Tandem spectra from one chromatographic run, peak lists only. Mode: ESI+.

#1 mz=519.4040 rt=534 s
127.069: 110; 233.111: 78; 235.132: 290; 236.132: 74; 237.139: 126; 239.098: 79; 300.889: 59; 324.859: 72; 418.352: 77; 434.934: 33; 440.830: 59; 459.772: 70; 502.361: 53; 504.112: 70; 516.411: 139; 517.229: 50; 517.381: 716; 519.403: 999

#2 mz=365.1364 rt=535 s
90.977: 145; 113.097: 150; 123.042: 154; 149.010: 32; 159.972: 132; 226.950: 104; 227.112: 38; 244.994: 32; 278.903: 73; 292.139: 88; 300.899: 191; 365.137: 999

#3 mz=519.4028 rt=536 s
113.059: 180; 234.118: 244; 234.290: 68; 234.836: 37; 235.046: 32; 235.131: 877; 236.773: 58; 419.243: 85; 476.395: 175; 499.286: 158; 503.286: 129; 516.382: 37; 517.389: 285; 517.446: 163; 519.406: 999

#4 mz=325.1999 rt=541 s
107.965: 127; 158.960: 192; 174.989: 83; 190.906: 107; 254.971: 26; 325.198: 999

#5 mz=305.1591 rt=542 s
90.975: 37; 139.986: 44; 184.889: 38; 220.908: 38; 262.033: 44; 282.897: 37; 303.146: 56; 305.158: 999

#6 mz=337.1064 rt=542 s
114.096: 161; 137.055: 159; 278.897: 107; 321.164: 100; 335.164: 36; 335.234: 184; 337.102: 999

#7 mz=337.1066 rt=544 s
279.154: 63; 335.227: 77; 335.273: 60; 337.108: 999

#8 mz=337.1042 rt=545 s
97.101: 73; 111.079: 103; 335.249: 83; 337.105: 999

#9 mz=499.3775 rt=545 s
107.082: 104; 143.069: 109; 200.925: 49; 215.106: 87; 217.119: 17; 226.951: 109; 244.147: 97; 282.871: 100; 285.811: 72; 300.883: 54; 310.934: 52; 322.870: 84; 324.870: 65; 331.131: 20; 333.149: 80; 352.822: 70; 357.977: 17; 390.860: 30; 438.811: 90; 453.241: 77; 472.796: 86; 480.790: 76; 483.406: 86; 484.177: 17; 496.292: 31; 497.413: 94; 499.380: 999

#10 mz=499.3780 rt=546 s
111.082: 105; 215.101: 90; 243.146: 74; 290.138: 32; 294.938: 50; 302.859: 113; 322.860: 83; 353.190: 77; 362.929: 17; 367.210: 77; 429.324: 65; 432.341: 39; 481.962: 53; 483.408: 92; 497.392: 67; 499.376: 999

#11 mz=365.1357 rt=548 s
123.052: 126; 265.722: 105; 278.896: 165; 279.910: 124; 300.882: 347; 301.884: 231; 341.084: 39; 365.140: 999

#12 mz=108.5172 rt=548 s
81.006: 999; 95.392: 946

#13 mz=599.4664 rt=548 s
117.089: 27; 158.965: 29; 159.115: 35; 193.117: 21; 226.172: 30; 252.875: 23; 293.131: 25; 308.213: 27; 315.156: 42; 316.154: 31; 317.170: 313; 318.175: 80; 322.862: 43; 322.990: 29; 325.199: 26; 362.338: 27; 382.827: 39; 384.771: 25; 411.365: 999; 411.727: 21; 412.368: 323; 413.375: 32; 459.352: 36; 520.778: 27; 533.399: 23; 542.733: 43; 564.740: 30; 597.474: 39

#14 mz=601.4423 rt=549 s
192.911: 69; 205.192: 63; 282.964: 42; 307.147: 62; 313.284: 58; 317.175: 257; 318.183: 280; 319.049: 43; 319.189: 99; 345.202: 71; 361.229: 76; 370.865: 74; 389.878: 42; 399.294: 52; 411.366: 999; 412.367: 430; 413.366: 203; 438.393: 53; 444.768: 71; 445.292: 47; 463.421: 54; 537.778: 50; 556.773: 79; 566.064: 64; 598.486: 47; 599.425: 154; 599.555: 51; 601.443: 779

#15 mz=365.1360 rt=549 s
90.979: 269; 91.981: 332; 107.965: 189; 213.065: 52; 226.948: 206; 230.776: 52; 278.884: 160; 285.809: 52; 296.868: 149; 300.886: 441; 302.880: 504; 321.159: 169; 322.147: 52; 327.960: 54; 363.174: 106; 365.137: 999

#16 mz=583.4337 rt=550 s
101.060: 105; 157.120: 145; 179.164: 142; 184.890: 128; 273.165: 120; 285.178: 112; 291.222: 116; 299.174: 320; 302.901: 120; 303.191: 122; 319.212: 200; 327.198: 175; 338.850: 173; 346.800: 124; 371.249: 105; 380.236: 153; 380.751: 155; 389.256: 334; 404.815: 229; 419.856: 169; 443.834: 134; 490.818: 118; 519.804: 186; 520.772: 114; 564.383: 173; 581.182: 206; 581.422: 227; 583.438: 999

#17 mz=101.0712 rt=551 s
98.050: 105; 101.071: 999

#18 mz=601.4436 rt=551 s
192.905: 202; 195.811: 57; 223.133: 232; 231.143: 169; 233.118: 196; 251.190: 280; 255.156: 57; 303.195: 153; 317.166: 791; 319.188: 837; 320.199: 220; 345.203: 178; 360.853: 271; 402.790: 370; 412.363: 129; 423.010: 126; 444.337: 150; 464.354: 250; 474.830: 250; 521.751: 165; 522.742: 81; 538.774: 220; 544.347: 199; 545.422: 132; 557.009: 48; 599.422: 144; 601.443: 999

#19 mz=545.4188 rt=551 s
200.949: 132; 221.113: 150; 233.119: 607; 234.115: 150; 235.128: 119; 242.013: 193; 242.991: 106; 251.126: 98; 261.143: 159; 262.865: 131; 263.165: 148; 305.241: 157; 306.896: 165; 313.293: 117; 344.810: 112; 390.856: 78; 402.817: 93; 424.862: 131; 444.769: 204; 482.749: 112; 482.797: 166; 482.891: 89; 518.776: 140; 539.404: 83; 542.426: 127; 543.407: 146; 543.439: 172; 545.417: 999

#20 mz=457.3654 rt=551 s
139.109: 862; 218.927: 237; 254.976: 475; 315.196: 225; 324.870: 549; 325.980: 287; 342.892: 862; 344.818: 674; 362.825: 524; 386.771: 762; 455.191: 612; 455.288: 999; 455.332: 587

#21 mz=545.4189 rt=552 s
199.880: 17; 216.014: 17; 233.122: 75; 233.765: 18; 234.119: 38; 243.188: 63; 263.169: 231; 282.711: 12; 321.846: 54; 338.870: 67; 344.818: 64; 347.822: 47; 362.819: 62; 364.836: 69; 408.984: 18; 438.825: 43; 452.760: 48; 480.747: 68; 480.897: 77; 481.789: 48; 482.762: 85; 496.786: 46; 498.802: 155; 499.759: 47; 542.414: 62; 543.348: 50; 543.429: 47; 545.419: 999

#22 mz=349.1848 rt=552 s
221.915: 97; 280.089: 137; 283.874: 154; 347.209: 106; 349.185: 999

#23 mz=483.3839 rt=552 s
166.203: 24; 227.140: 154; 227.162: 86; 270.870: 67; 398.832: 70; 415.137: 155; 420.821: 59; 420.852: 131; 436.861: 76; 438.822: 84; 481.209: 90; 483.380: 999

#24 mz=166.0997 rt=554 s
124.086: 106; 166.099: 999

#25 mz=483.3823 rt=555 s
97.064: 122; 227.138: 105; 243.036: 36; 322.864: 134; 360.863: 116; 361.783: 113; 382.822: 120; 386.038: 170; 420.825: 105; 436.857: 111; 438.838: 316; 462.777: 197; 464.379: 134; 477.078: 59; 480.979: 95; 483.382: 999

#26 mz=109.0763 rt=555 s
99.510: 217; 109.077: 999

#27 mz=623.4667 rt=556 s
97.068: 397; 184.101: 418; 211.096: 999; 218.935: 270; 235.041: 311; 253.037: 205; 302.843: 352; 341.202: 197; 345.202: 254; 367.231: 332; 369.240: 213; 376.890: 209; 444.784: 229; 445.769: 369; 446.792: 180; 463.805: 233; 469.339: 225; 481.788: 250; 482.755: 291; 487.349: 188; 498.810: 430; 514.761: 201; 531.801: 270; 558.682: 303; 558.787: 250; 560.749: 311; 576.778: 229; 589.489: 205

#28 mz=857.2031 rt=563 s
184.894: 77; 207.133: 63; 233.168: 60; 287.003: 82; 343.201: 88; 364.848: 62; 405.766: 64; 426.753: 93; 464.771: 88; 473.304: 76; 520.456: 78; 545.348: 64; 600.702: 91; 611.913: 62; 635.552: 91; 680.610: 91; 716.710: 61; 723.513: 63; 725.883: 80; 759.586: 64; 769.189: 70; 788.034: 76; 822.325: 94; 854.684: 100; 855.000: 82; 855.199: 999; 855.345: 77; 857.194: 463

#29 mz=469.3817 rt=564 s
108.970: 132; 153.084: 132; 205.044: 323; 219.219: 815; 286.909: 551; 332.852: 639; 336.172: 389; 337.103: 668; 367.830: 609; 422.799: 874; 423.802: 668; 424.791: 999; 449.708: 184; 467.297: 162

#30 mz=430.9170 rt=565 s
158.960: 68; 176.967: 91; 226.951: 999; 294.949: 161; 301.878: 70; 340.875: 100; 384.824: 70; 429.262: 80; 429.286: 81

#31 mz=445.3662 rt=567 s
184.887: 142; 208.959: 199; 238.221: 194; 261.109: 153; 262.865: 126; 262.996: 227; 275.010: 164; 324.855: 120; 334.964: 254; 370.847: 224; 445.367: 999

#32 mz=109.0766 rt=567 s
108.078: 218; 109.075: 999

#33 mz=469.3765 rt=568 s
107.966: 135; 153.084: 58; 162.049: 165; 216.923: 148; 252.875: 182; 287.169: 289; 335.070: 137; 338.868: 216; 418.816: 158; 420.775: 103; 422.792: 186; 435.777: 139; 453.452: 39; 467.259: 71; 469.377: 999

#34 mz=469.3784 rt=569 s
80.946: 191; 263.867: 241; 267.148: 310; 287.174: 567; 288.175: 91; 301.167: 232; 330.859: 257; 352.795: 316; 420.819: 204; 422.772: 116; 424.890: 216; 452.383: 225; 469.381: 999

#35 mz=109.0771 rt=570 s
82.069: 419; 92.882: 111; 109.076: 999

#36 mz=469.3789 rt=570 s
83.018: 253; 228.769: 507; 300.874: 647; 400.989: 689; 406.765: 858; 420.784: 816; 421.915: 816; 428.947: 900; 448.513: 253; 467.302: 999

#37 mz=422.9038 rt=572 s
218.913: 195; 222.905: 320; 226.955: 152; 240.916: 999; 241.916: 155; 244.895: 238; 255.213: 189; 258.931: 241; 262.893: 295; 300.888: 192; 308.904: 533; 313.881: 107; 331.881: 207; 342.831: 228; 349.904: 177; 354.914: 195; 360.859: 615; 376.891: 460; 404.966: 274; 421.230: 198

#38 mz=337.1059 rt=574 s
95.952: 40; 251.169: 110; 335.240: 216; 337.106: 999

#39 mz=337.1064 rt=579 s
186.096: 142; 225.110: 67; 270.963: 99; 337.106: 999

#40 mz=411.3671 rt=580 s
80.048: 106; 81.986: 30; 93.875: 20; 147.004: 85; 222.873: 55; 242.903: 70; 273.261: 61; 280.907: 70; 300.882: 44; 302.854: 59; 320.867: 74; 342.780: 66; 366.862: 53; 386.902: 43; 392.339: 61; 394.355: 38; 411.362: 999

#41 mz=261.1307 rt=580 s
80.838: 182; 90.978: 999; 182.342: 182

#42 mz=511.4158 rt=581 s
121.108: 105; 133.990: 145; 205.082: 84; 216.904: 126; 227.142: 69; 228.147: 107; 240.922: 80; 242.918: 98; 248.938: 112; 254.264: 101; 271.278: 71; 272.971: 52; 299.302: 73; 304.979: 74; 305.157: 91; 322.927: 108; 342.847: 69; 362.828: 77; 421.821: 67; 422.973: 65; 427.778: 67; 438.831: 85; 450.810: 97; 466.832: 60; 470.379: 74; 509.366: 62; 509.494: 78; 511.412: 999

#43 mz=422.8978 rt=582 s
132.036: 53; 161.163: 140; 216.915: 225; 222.908: 120; 223.906: 190; 224.906: 169; 226.952: 272; 240.884: 155; 240.917: 999; 245.886: 149; 258.924: 181; 273.090: 152; 308.908: 272; 310.837: 126; 310.901: 152; 315.853: 53; 318.041: 149; 330.166: 286; 330.893: 301; 342.834: 146; 354.982: 193; 360.857: 190; 377.883: 199

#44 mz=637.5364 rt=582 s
80.945: 157; 117.093: 179; 240.909: 120; 347.001: 113; 362.985: 143; 365.817: 106; 393.228: 141; 398.272: 110; 409.269: 173; 434.825: 161; 438.274: 125; 445.267: 136; 447.303: 177; 478.808: 117; 484.720: 179; 499.143: 113; 501.407: 117; 506.330: 113; 512.863: 131; 514.850: 161; 569.386: 209; 570.842: 113; 571.479: 115; 571.884: 115; 590.990: 103; 621.530: 124; 626.960: 140; 637.535: 999

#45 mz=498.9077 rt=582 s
137.094: 175; 157.111: 119; 158.962: 124; 226.955: 999; 226.981: 180; 227.963: 205; 241.911: 211; 242.945: 83; 294.872: 146; 294.951: 272; 300.891: 223; 304.849: 158; 322.864: 171; 326.001: 40; 362.931: 290; 363.854: 119; 365.137: 146; 366.866: 203; 390.865: 110; 391.860: 151; 436.860: 79; 479.714: 130; 497.317: 52; 497.390: 130

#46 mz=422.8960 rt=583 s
131.898: 74; 222.902: 471; 226.946: 450; 240.916: 999; 249.999: 91; 261.105: 330; 284.814: 322; 286.982: 281; 308.913: 339; 313.285: 429; 320.870: 322; 326.915: 433; 330.884: 475; 332.170: 45; 338.862: 301; 376.901: 124; 392.790: 334

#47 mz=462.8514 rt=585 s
134.018: 112; 158.963: 334; 225.041: 118; 226.954: 999; 263.710: 35; 264.716: 55; 287.016: 226; 294.943: 49; 295.944: 120; 324.180: 108; 337.101: 41; 394.158: 122; 394.998: 159; 413.191: 122; 447.407: 159

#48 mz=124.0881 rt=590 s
123.091: 136; 123.964: 61; 124.036: 25; 124.087: 999; 124.148: 12

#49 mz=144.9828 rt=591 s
103.958: 235; 121.965: 999; 144.980: 611

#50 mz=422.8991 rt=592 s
109.984: 46; 158.964: 175; 218.923: 140; 222.907: 569; 226.940: 206; 240.919: 999; 244.893: 214; 278.135: 282; 286.989: 170; 288.954: 201; 308.903: 758; 309.913: 214; 310.896: 211; 312.160: 229; 338.868: 137; 342.848: 66; 348.905: 122; 354.985: 112; 360.861: 147; 374.946: 74; 376.897: 366; 377.915: 137; 378.000: 99; 407.374: 165

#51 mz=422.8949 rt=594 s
120.111: 55; 184.889: 268; 216.930: 168; 218.936: 207; 222.910: 375; 226.932: 219; 240.918: 679; 262.893: 225; 284.974: 49; 292.238: 256; 293.069: 201; 294.001: 137; 308.907: 871; 310.193: 64; 312.875: 183; 330.876: 238; 342.849: 286; 348.905: 107; 356.950: 134; 360.812: 171; 360.858: 231; 376.869: 82; 376.901: 999; 378.865: 317; 394.783: 207; 420.275: 113; 421.197: 161

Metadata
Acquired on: maXis
Study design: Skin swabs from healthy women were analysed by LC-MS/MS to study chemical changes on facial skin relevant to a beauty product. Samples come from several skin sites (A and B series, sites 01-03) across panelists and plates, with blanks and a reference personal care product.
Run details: method: C18 reverse phase, ESI positive, maXis; run type: blank
Data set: Shiseido skin samples
